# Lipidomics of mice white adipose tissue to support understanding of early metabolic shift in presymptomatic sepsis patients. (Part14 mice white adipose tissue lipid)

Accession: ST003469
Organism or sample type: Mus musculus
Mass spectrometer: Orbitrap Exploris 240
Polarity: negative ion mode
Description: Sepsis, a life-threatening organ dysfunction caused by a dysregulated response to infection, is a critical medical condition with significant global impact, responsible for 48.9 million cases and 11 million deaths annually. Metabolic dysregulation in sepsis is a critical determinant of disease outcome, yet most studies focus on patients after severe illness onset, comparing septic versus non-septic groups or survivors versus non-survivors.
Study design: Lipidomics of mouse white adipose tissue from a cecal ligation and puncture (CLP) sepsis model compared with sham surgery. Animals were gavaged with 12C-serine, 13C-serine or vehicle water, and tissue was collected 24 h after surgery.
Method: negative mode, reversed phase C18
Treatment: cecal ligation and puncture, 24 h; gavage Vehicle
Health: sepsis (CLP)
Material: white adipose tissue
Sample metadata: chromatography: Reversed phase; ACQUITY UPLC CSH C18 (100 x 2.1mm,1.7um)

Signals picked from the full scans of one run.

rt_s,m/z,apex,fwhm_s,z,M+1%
162,470.084,2.1e5,4,1,25
164,465.304,7.2e5,5,1,30
164,255.822,1.4e5,27,-,-
166,438.139,2.4e5,4,1,21
166,474.116,1.5e5,4,1,21
168,303.939,1.3e5,12,1,11
168,205.840,4.6e5,25,-,-
169,221.842,4.6e5,26,-,-
169,670.028,4.5e5,5,1,58
169,660.000,1.6e5,5,1,45
169,257.819,1.4e5,26,-,-
170,207.837,5.0e5,26,-,-
170,651.103,3.9e5,5,1,44
170,680.057,2.7e5,4,1,51
170,341.049,2.5e5,26,-,-
170,229.874,1.7e5,29,-,-
170,209.834,1.6e5,26,-,-
170,210.950,5.7e5,27,-,-
170,502.138,1.4e5,26,-,-
171,256.955,4.7e5,27,-,-
171,493.242,2.3e5,29,1,30
171,299.002,1.9e5,26,-,-
171,261.892,1.6e5,24,-,-
172,219.845,6.9e5,26,-,-
174,232.764,2.2e5,34,-,-
174,230.766,1.4e5,29,-,-
174,234.761,2.2e5,19,-,-
175,732.023,5.0e5,7,-,-
175,793.110,3.5e5,7,1,57
175,758.026,2.8e5,7,-,-
176,769.995,8.5e5,7,-,-
176,770.996,6.8e5,6,-,-
176,742.051,5.7e5,8,-,-
176,760.023,2.7e5,6,1,67
176,777.103,2.4e5,5,-,-
176,814.032,2.4e5,7,-,-
176,255.770,1.6e5,7,-,-
176,253.773,1.5e5,6,-,-
176,489.829,1.4e5,14,-,-
176,699.049,3.6e5,5,1,69
176,767.053,3.5e5,7,1,54
176,752.081,3.3e5,7,1,71
176,709.078,3.1e5,5,-,-
176,201.071,2.6e5,5,-,-
176,710.079,2.4e5,3,1,70
176,689.138,2.0e5,5,-,-
176,771.065,1.9e5,6,1,69
176,433.102,1.8e5,4,-,-
176,570.846,1.7e5,15,-,-
176,1333.207,1.7e5,6,-,-
176,673.150,1.6e5,4,-,-
176,700.803,1.6e5,5,-,-
176,742.136,1.5e5,7,-,-
176,227.491,1.5e5,8,-,-
177,240.058,9.8e5,5,-,-
177,241.056,7.3e5,4,-,-
177,635.150,7.1e5,4,1,47
177,298.046,6.6e5,5,-,-
177,699.124,3.9e5,6,1,46
177,680.159,3.8e5,5,-,-
177,225.025,3.7e5,6,-,-
177,203.074,3.7e5,5,-,-
177,822.063,3.3e5,6,-,-
177,774.990,3.2e5,6,-,-
177,733.023,3.0e5,7,-,-
177,812.035,2.9e5,7,-,-
177,767.154,2.9e5,6,-,-
177,317.072,2.7e5,3,-,-
177,690.138,1.7e5,3,-,-
177,638.832,1.5e5,7,-,-
177,227.496,1.4e5,6,-,-
177,794.030,7.9e5,7,1,66
177,804.058,5.9e5,6,1,51
177,224.028,4.5e5,5,-,-
177,738.078,3.8e5,3,1,48
177,1271.230,3.7e5,5,-,-
177,299.044,3.6e5,5,-,-
177,743.053,3.5e5,7,-,-
177,823.063,3.3e5,5,-,-
177,702.047,1.8e5,3,-,-
177,753.043,1.8e5,3,-,-
177,783.038,1.6e5,4,-,-
177,745.003,1.5e5,6,-,-
177,779.031,1.5e5,6,-,-
178,775.104,5.2e5,5,1,47
178,759.022,4.7e5,7,-,-
178,769.128,3.9e5,6,1,51
178,741.135,3.6e5,6,-,-
178,775.988,3.1e5,6,-,-
178,1270.229,2.7e5,5,-,-
178,1295.271,2.6e5,4,-,-
178,795.108,2.2e5,6,-,-
178,461.116,2.2e5,29,-,-
178,502.859,1.8e5,18,-,-
179,773.990,6.1e5,7,-,-
179,697.126,3.2e5,6,1,57
179,798.026,2.2e5,7,-,-
179,780.026,2.0e5,6,-,-
179,813.036,1.9e5,7,-,-
179,778.027,1.7e5,7,-,-
179,788.055,1.5e5,6,-,-
179,740.012,6.9e5,7,1,41
179,757.026,4.6e5,7,-,-
179,769.050,1.6e5,7,-,-
179,1030.314,1.6e5,4,-,-
180,1032.311,1.5e5,3,-,-
181,935.357,2.0e5,3,-,-
181,494.104,1.7e5,4,-,-
181,492.107,1.6e5,3,-,-
181,518.143,8.2e5,3,1,28
181,745.117,3.7e5,6,1,66
181,522.137,2.5e5,4,-,-
181,954.282,2.3e5,4,-,-
181,955.282,2.2e5,3,1,92
181,964.311,1.9e5,3,-,-
182,480.170,3.2e5,4,-,-
182,505.172,2.8e5,3,-,-
182,655.068,1.8e5,5,-,-
182,457.298,1.7e5,5,-,-
183,445.275,6.6e5,4,1,26
183,393.277,6.4e5,3,1,18
183,723.595,6.1e5,3,1,47
183,486.159,5.2e5,4,1,28
183,505.051,2.9e5,5,1,36
183,570.210,2.8e5,4,1,30
183,722.598,1.5e5,3,-,-
183,791.123,1.4e5,3,1,55
183,297.153,7.5e5,5,1,21
183,255.233,7.2e5,4,1,16
183,219.845,7.0e5,7,-,-
183,265.148,5.1e5,4,1,14
183,277.184,3.5e5,5,1,18
183,326.188,3.4e5,5,-,-
183,490.199,3.2e5,3,-,-
183,291.200,3.1e5,5,-,-
183,517.277,2.2e5,3,-,-
183,231.932,2.1e5,5,-,-
183,353.200,1.8e5,3,-,-
183,239.903,1.7e5,17,-,-
183,257.819,1.6e5,5,-,-
183,500.228,1.5e5,4,-,-
183,745.227,1.5e5,4,1,41
183,887.659,1.5e5,3,-,-
183,577.172,1.5e5,3,-,-
183,512.166,1.4e5,9,1,33
183,749.222,1.4e5,3,-,-
183,651.124,1.4e5,5,-,-
183,587.201,1.4e5,4,-,-
183,337.206,1.4e5,3,-,-
183,560.182,1.3e5,4,-,-
184,440.155,8.8e5,4,1,25
184,355.158,8.8e5,5,1,30
184,594.395,7.7e5,4,1,47
184,446.161,6.8e5,4,1,29
184,219.892,6.8e5,4,-,-
184,476.085,6.6e5,4,1,26
184,221.889,6.3e5,4,-,-
184,417.207,6.1e5,4,1,25
184,436.132,5.9e5,4,1,23
184,374.132,5.8e5,5,1,27
184,215.868,5.5e5,5,-,-
184,229.921,5.3e5,4,-,-
184,467.190,4.5e5,5,1,20
184,239.949,4.1e5,5,-,-
184,221.842,4.0e5,7,-,-
184,677.424,3.9e5,3,1,41
184,225.897,3.8e5,5,-,-
184,217.866,3.6e5,4,-,-
184,636.338,3.4e5,4,1,49
184,231.918,3.3e5,5,-,-
184,627.442,3.2e5,4,1,44
184,656.395,2.9e5,4,1,48
184,293.179,2.9e5,3,-,-
184,205.840,2.8e5,9,-,-
184,207.837,2.6e5,9,-,-
184,646.366,2.5e5,4,1,42
184,309.174,2.5e5,4,-,-
184,223.886,2.5e5,4,-,-
184,450.184,2.5e5,4,-,-
184,576.119,2.5e5,5,1,24
184,414.079,2.4e5,4,-,-
184,610.390,2.3e5,4,1,55
184,712.372,2.2e5,5,1,41
184,422.230,2.1e5,5,-,-
184,340.203,2.1e5,4,-,-
184,430.096,1.9e5,3,-,-
184,460.213,1.9e5,4,-,-
184,255.822,1.8e5,4,-,-
184,305.215,1.7e5,4,-,-
184,514.146,1.5e5,3,1,51
184,229.874,1.4e5,9,-,-
184,424.107,1.4e5,4,-,-
184,703.476,1.4e5,5,1,35
184,837.675,1.3e5,3,-,-
185,221.025,3.8e5,8,-,-
185,389.212,2.6e5,4,-,-
185,241.946,1.7e5,4,-,-
185,486.114,1.6e5,5,-,-
185,381.105,1.3e5,4,-,-
187,384.161,3.8e5,7,1,30
